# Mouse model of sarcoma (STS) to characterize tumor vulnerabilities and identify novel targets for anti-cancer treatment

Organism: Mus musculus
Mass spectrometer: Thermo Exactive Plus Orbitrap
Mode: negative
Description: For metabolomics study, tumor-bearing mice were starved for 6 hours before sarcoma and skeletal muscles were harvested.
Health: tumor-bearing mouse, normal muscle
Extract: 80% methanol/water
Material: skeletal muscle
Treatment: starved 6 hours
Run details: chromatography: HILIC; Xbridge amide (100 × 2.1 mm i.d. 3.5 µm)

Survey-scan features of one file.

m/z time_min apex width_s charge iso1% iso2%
117.929 1.38 2.6e5 5 - - -
96.960 1.38 2.4e5 5 - - -
112.052 1.38 1.2e5 8 - - -
114.934 1.38 1.0e5 5 - - -
118.927 1.38 6.3e4 5 - - -
99.926 1.38 3.8e4 5 - - -
174.993 1.38 2.5e4 5 - - -
115.921 1.38 2.5e4 6 - - -
135.030 1.38 2.1e4 6 - - -
134.047 1.41 2.7e5 16 - - -
119.017 1.41 1.8e5 22 - - -
115.076 1.41 1.2e5 5 - - -
156.991 1.41 5.8e4 10 - - -
146.025 1.41 3.3e4 20 - - -
176.984 1.41 2.9e4 8 - - -
172.958 1.41 2.5e4 8 - - -
155.010 1.41 1.3e4 8 - - -
102.064 1.41 6.7e3 8 - - -
155.002 1.43 9.4e4 11 - - -
98.949 1.43 6.0e4 7 - - -
369.128 1.43 1.2e4 11 - - -
99.057 1.43 1.1e4 8 - - -
112.052 1.45 1.8e5 8 - - -
308.120 1.45 3.0e4 10 - - -
109.030 1.45 2.5e4 13 - - -
241.072 1.45 2.1e4 10 - - -
321.044 1.48 2.6e5 10 1 17 -
489.278 1.48 2.4e5 7 1 30 -
265.148 1.48 2.4e5 7 1 12 -
248.080 1.48 7.2e4 11 - - -
107.050 1.48 5.5e4 7 - - -
211.042 1.48 3.9e4 8 - - -
659.343 1.48 3.4e4 8 - - -
309.174 1.48 2.8e4 7 - - -
303.106 1.48 2.7e4 6 - - -
279.164 1.48 1.5e4 8 - - -
623.347 1.50 3.4e5 6 1 39 8
201.022 1.50 3.0e5 8 - - -
93.035 1.50 2.5e5 7 1 6 -
81.298 1.50 1.9e5 7 - - -
